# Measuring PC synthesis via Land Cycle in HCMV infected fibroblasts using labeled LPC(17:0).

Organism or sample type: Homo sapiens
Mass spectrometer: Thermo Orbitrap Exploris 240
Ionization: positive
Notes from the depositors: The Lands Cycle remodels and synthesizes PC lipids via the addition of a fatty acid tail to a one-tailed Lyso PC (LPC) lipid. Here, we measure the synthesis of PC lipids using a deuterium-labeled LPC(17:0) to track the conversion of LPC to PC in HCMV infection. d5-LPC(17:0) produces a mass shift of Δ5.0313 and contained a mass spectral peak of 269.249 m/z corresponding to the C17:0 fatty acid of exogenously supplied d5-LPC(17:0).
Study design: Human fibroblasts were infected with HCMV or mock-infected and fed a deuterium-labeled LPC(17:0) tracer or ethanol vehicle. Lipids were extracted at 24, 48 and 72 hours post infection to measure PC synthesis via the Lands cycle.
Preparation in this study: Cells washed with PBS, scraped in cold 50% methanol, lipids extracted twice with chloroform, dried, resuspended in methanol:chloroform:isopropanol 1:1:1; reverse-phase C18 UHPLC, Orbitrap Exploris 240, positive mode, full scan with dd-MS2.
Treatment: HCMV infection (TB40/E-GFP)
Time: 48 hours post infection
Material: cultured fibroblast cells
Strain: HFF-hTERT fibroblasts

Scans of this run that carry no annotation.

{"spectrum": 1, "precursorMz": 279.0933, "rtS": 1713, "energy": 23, "mz_array": [57.085,74.081,88.978,101.915,188.096,271.052,279.093], "intensity_array": [5,5,5,5,5,6,100]}

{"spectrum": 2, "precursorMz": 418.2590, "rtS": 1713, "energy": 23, "mz_array": [99.894,184.777,382.100], "intensity_array": [86,84,100]}

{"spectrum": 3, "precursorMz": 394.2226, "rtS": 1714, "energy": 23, "mz_array": [88.978,228.970,232.208,262.273,324.394], "intensity_array": [53,100,47,45,38]}

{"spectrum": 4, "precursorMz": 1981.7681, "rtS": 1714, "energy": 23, "mz_array": [158.903,215.113,228.960,228.972,322.205,351.284,413.905,516.137,538.850,653.852,815.965,1423.626], "intensity_array": [66,78,96,100,73,77,70,68,89,78,68,79]}

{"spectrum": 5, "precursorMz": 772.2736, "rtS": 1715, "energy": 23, "mz_array": [184.222,206.797,271.814,303.913,323.087], "intensity_array": [100,95,90,82,87]}

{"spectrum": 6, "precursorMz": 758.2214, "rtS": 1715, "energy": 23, "mz_array": [85.940,149.045,154.976,167.055,202.089,221.085,225.043,239.095,281.051,295.104,299.061,341.017,355.070,359.028,415.036,429.088,503.107], "intensity_array": [7,10,5,7,10,7,10,19,26,9,100,10,38,38,50,67,50]}

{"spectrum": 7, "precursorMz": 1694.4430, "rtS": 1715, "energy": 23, "mz_array": [202.089,228.963,229.720,236.084,334.808,375.011,391.454,406.758,485.792,567.004,569.821,1160.595], "intensity_array": [54,100,26,24,26,28,26,31,28,26,31,30]}

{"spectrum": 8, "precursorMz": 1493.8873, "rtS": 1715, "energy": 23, "mz_array": [202.089,303.118,381.740,392.387,439.833,878.454], "intensity_array": [100,64,53,57,55,65]}

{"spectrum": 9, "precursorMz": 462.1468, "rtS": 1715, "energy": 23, "mz_array": [106.141,186.898,223.070,334.861,413.029], "intensity_array": [83,75,100,99,91]}

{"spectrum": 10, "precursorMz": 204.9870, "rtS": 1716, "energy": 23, "mz_array": [88.978,192.866,204.987], "intensity_array": [16,10,100]}

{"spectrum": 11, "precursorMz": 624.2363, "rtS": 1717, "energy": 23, "mz_array": [149.079,191.146,228.966,244.887,274.820,316.185,332.841,499.200,552.225], "intensity_array": [100,72,87,77,84,87,79,79,84]}

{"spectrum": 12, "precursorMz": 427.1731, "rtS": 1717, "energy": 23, "mz_array": [90.873,115.011,203.071,243.274,268.919,427.174], "intensity_array": [13,14,13,14,15,100]}

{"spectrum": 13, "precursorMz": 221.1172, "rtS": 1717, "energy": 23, "mz_array": [60.041,85.946,88.978,90.977,99.098,124.919,221.117], "intensity_array": [6,6,7,23,6,6,100]}

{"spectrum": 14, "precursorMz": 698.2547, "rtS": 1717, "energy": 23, "mz_array": [82.089,88.978,121.002,161.891,202.089,223.845,228.963,240.993,376.166,417.251,488.844,509.059,671.199], "intensity_array": [46,57,45,47,100,51,66,48,48,52,41,45,56]}

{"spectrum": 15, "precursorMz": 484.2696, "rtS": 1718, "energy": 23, "mz_array": [59.972,62.058,78.966,162.126], "intensity_array": [98,81,85,100]}

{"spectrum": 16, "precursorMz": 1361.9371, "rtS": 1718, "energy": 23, "mz_array": [202.089,253.089,292.216,324.404,437.157,463.162,514.244,586.108,615.441,622.465,645.014,683.453,722.063,1077.185], "intensity_array": [100,63,56,55,61,68,64,60,60,58,63,65,69,64]}

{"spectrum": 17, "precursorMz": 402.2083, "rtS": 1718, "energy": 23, "mz_array": [53.025,88.978,106.864,151.008,209.810,228.966,319.244], "intensity_array": [17,18,17,18,19,100,17]}

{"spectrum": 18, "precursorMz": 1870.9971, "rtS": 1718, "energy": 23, "mz_array": [159.970,188.963,230.734,348.248,456.767,465.040,712.886,1201.459,1293.057], "intensity_array": [76,100,79,80,80,83,77,80,97]}

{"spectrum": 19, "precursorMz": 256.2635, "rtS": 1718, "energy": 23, "mz_array": [228.962,256.263], "intensity_array": [1,100]}

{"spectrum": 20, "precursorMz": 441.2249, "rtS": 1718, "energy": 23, "mz_array": [165.039,298.801,415.115,441.224], "intensity_array": [4,4,4,100]}

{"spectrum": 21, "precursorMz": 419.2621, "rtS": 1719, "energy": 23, "mz_array": [55.086,62.060,65.069,73.901,319.817,352.251], "intensity_array": [88,77,76,90,100,97]}

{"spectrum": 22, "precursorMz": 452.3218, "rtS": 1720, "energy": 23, "mz_array": [75.012,88.978,333.300,340.932], "intensity_array": [45,100,48,44]}

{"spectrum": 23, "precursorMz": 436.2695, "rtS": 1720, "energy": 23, "mz_array": [54.059,54.148,66.451,88.978,127.677,141.375,355.045], "intensity_array": [87,82,87,100,87,83,94]}

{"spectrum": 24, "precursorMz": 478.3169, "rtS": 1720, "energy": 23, "mz_array": [55.952,155.190,207.756,228.970,332.113,459.338], "intensity_array": [25,24,33,100,25,25]}

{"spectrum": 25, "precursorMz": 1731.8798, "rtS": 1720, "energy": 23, "mz_array": [202.090,373.789,504.692,925.469,1175.862,1527.241], "intensity_array": [100,56,68,58,65,62]}

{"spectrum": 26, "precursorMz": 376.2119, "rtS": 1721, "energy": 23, "mz_array": [60.000,63.968,68.080,119.063,140.862,228.964,287.882], "intensity_array": [70,58,73,74,71,100,73]}

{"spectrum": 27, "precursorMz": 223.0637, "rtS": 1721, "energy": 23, "mz_array": [50.175,50.768,56.319,59.798,68.719,69.353,85.539,161.535,205.527,223.064], "intensity_array": [21,24,22,26,20,21,21,27,22,100]}

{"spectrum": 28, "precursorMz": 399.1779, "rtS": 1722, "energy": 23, "mz_array": [88.967,92.074,167.174,204.253,399.177], "intensity_array": [2,2,2,2,100]}

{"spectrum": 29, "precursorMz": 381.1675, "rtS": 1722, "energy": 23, "mz_array": [219.072,228.962,280.237,292.293,363.383,381.168], "intensity_array": [6,7,7,7,6,100]}

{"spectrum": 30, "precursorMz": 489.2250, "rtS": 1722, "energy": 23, "mz_array": [56.089,56.255,89.588,175.721,200.061,207.431,238.398,310.225,314.506,489.226], "intensity_array": [7,8,7,7,7,7,6,8,7,100]}

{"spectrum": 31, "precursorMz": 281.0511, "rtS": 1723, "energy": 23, "mz_array": [98.866,202.090,208.120,281.051], "intensity_array": [44,82,41,100]}

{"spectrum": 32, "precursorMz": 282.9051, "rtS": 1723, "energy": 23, "mz_array": [66.954,75.003,107.889,135.140,143.891,181.802,202.089,224.846], "intensity_array": [53,58,50,59,59,51,100,54]}

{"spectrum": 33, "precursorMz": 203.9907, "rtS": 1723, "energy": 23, "mz_array": [110.975,140.933,203.991], "intensity_array": [13,13,100]}

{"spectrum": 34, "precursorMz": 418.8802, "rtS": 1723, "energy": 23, "mz_array": [62.036,136.926,178.043,286.969,403.211,408.992], "intensity_array": [83,86,87,100,93,95]}

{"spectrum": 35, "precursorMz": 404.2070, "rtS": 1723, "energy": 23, "mz_array": [53.602,62.587,70.507,95.428,98.232,130.717,228.967], "intensity_array": [57,49,60,43,70,50,100]}

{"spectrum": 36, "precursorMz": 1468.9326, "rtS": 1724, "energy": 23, "mz_array": [228.960,264.180,297.111,640.909,872.907], "intensity_array": [100,33,32,33,30]}

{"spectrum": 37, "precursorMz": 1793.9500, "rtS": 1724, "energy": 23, "mz_array": [167.944,197.826,236.578,272.616,286.960,478.633,956.435,1194.914], "intensity_array": [73,100,77,75,72,77,81,78]}

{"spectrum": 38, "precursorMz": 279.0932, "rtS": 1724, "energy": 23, "mz_array": [59.919,113.867,157.925,202.089,279.093], "intensity_array": [4,5,5,9,100]}

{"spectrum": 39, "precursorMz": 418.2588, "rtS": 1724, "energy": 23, "mz_array": [56.981,57.906,62.941,76.915,143.975,198.763,243.117,344.321], "intensity_array": [95,94,85,91,83,91,100,84]}

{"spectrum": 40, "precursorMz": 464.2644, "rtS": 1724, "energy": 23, "mz_array": [65.024,114.939,151.840,228.965], "intensity_array": [89,99,87,100]}

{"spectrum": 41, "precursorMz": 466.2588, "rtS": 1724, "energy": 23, "mz_array": [90.114,116.937,265.326,318.110,369.201,376.772,444.771], "intensity_array": [94,79,88,86,100,91,91]}

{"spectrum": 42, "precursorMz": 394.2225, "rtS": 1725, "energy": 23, "mz_array": [85.985,88.978,109.138,202.089,218.992,228.971], "intensity_array": [56,88,48,100,55,79]}

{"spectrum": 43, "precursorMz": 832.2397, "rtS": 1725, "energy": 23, "mz_array": [93.869,107.058,120.908,202.089,221.085,281.051,299.061,355.070,359.029,415.037,429.090,431.213,466.512,489.057,582.870,644.333,718.192,780.785], "intensity_array": [12,12,11,21,23,16,25,100,13,24,22,11,14,16,11,13,12,12]}

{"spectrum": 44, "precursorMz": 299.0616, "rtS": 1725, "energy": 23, "mz_array": [73.025,127.043,127.158], "intensity_array": [79,89,100]}

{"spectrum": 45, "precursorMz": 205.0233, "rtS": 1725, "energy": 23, "mz_array": [88.978,205.023], "intensity_array": [14,100]}

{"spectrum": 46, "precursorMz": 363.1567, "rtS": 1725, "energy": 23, "mz_array": [179.131,202.078,203.082,272.099,363.157], "intensity_array": [11,54,10,11,100]}

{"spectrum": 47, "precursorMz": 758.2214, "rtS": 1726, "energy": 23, "mz_array": [149.045,167.056,202.078,221.085,225.043,239.095,281.051,295.103,299.062,341.019,355.070,359.028,409.026,415.036,429.089,503.107,669.558,708.519], "intensity_array": [11,8,37,15,9,16,33,9,100,14,50,34,6,47,57,51,7,6]}

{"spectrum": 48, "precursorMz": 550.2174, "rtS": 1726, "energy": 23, "mz_array": [79.989,88.978,202.078,228.962,290.337,410.280], "intensity_array": [20,16,100,24,16,17]}

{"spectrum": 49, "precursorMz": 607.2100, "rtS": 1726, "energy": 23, "mz_array": [72.949,88.992,120.858,202.078,265.940,388.075,488.357], "intensity_array": [19,16,18,100,20,16,19]}

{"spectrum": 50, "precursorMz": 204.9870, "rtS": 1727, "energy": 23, "mz_array": [88.978,99.853,202.078,204.987], "intensity_array": [13,10,56,100]}

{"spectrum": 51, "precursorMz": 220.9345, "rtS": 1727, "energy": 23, "mz_array": [90.977,133.039,202.077], "intensity_array": [62,18,100]}

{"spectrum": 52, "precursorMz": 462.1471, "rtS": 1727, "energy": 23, "mz_array": [68.997,108.906,171.172,177.143,202.078,203.081,238.883], "intensity_array": [14,14,15,16,100,17,14]}

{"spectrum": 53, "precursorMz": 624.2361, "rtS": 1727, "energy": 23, "mz_array": [115.921,147.922,189.089,202.078,237.049,245.062,339.137,387.047,457.430], "intensity_array": [17,17,16,100,16,18,17,17,16]}

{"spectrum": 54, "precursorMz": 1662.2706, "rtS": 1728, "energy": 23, "mz_array": [202.078,338.624,363.208,427.379,893.709,1028.686,1245.498,1453.249], "intensity_array": [100,26,23,23,26,22,28,28]}

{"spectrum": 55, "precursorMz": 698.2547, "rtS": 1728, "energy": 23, "mz_array": [88.016,92.020,116.876,131.914,138.140,189.987,199.824,221.085,228.968,317.815,523.738], "intensity_array": [71,75,76,73,78,78,73,85,100,83,75]}

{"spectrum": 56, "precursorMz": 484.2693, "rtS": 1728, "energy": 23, "mz_array": [55.275,57.760,65.378,73.443,73.728,74.851,86.616,90.616,98.333,98.796,123.685,153.488,223.260,251.632,361.556,409.707,484.275], "intensity_array": [64,74,74,73,63,76,68,75,71,65,67,72,78,77,68,69,100]}

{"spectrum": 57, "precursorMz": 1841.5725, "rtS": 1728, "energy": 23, "mz_array": [158.884,169.590,188.184,205.164,209.768,228.964,617.468,777.565,1245.858,1598.061,1747.065], "intensity_array": [86,82,81,100,77,94,96,86,96,91,89]}

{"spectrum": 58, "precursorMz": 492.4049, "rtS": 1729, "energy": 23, "mz_array": [57.185,58.870,63.387,71.395,72.324,84.412,107.209,122.605,141.165,157.256,166.136,178.745,179.717,206.559,231.556,282.911], "intensity_array": [90,91,82,100,76,71,85,84,82,77,88,79,81,77,96,87]}

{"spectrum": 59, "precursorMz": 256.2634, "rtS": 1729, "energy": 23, "mz_array": [256.263], "intensity_array": [100]}

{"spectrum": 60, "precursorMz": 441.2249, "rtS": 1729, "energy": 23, "mz_array": [56.933,111.016,117.063,123.851,137.924,221.282,277.927,280.095,412.944,441.224], "intensity_array": [4,4,3,4,3,3,3,4,5,100]}
